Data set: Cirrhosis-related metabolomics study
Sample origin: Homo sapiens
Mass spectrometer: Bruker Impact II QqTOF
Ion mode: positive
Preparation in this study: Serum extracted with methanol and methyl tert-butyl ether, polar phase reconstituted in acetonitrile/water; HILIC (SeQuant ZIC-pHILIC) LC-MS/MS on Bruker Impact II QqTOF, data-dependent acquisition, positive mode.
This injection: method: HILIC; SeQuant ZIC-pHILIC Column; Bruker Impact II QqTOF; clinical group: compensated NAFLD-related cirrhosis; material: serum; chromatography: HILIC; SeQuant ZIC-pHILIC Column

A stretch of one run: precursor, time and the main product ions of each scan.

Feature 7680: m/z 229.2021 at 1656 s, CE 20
67.058|55.86 69.073|28.44 81.074|45.41 83.089|28.00 95.090|100.00 97.105|25.90 109.105|38.99 175.152|21.84 193.166|11.21 211.175|11.82

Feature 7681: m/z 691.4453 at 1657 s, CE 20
329.222|45.48 637.394|49.22 655.416|100.00 656.410|49.78 673.421|78.27

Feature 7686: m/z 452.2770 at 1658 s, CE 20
155.016|100.00 337.281|97.22 339.298|64.60 417.248|72.17 419.267|60.79

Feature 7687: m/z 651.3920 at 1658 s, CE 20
325.188|52.00 635.380|100.00

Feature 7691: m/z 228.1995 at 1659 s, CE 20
67.058|32.74 69.074|22.36 81.074|47.09 83.089|30.98 93.074|13.40 95.089|100.00 96.093|10.75 97.105|17.14 109.105|40.01 111.086|10.58 133.106|15.53 175.154|23.12

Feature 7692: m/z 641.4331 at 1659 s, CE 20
311.210|13.90 331.232|14.33 639.411|28.83 641.430|100.00

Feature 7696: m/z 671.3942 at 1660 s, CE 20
653.388|100.00 654.394|68.55 655.411|63.28 657.424|60.01 669.390|80.42

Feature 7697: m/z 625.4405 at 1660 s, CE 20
313.223|51.07 623.417|90.53 625.436|100.00

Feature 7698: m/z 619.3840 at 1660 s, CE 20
619.380|100.00

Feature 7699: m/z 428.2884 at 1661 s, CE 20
155.016|51.17 313.281|100.00 393.247|85.21

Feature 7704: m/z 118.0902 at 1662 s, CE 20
118.092|100.00

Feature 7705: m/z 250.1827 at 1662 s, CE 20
250.183|100.00
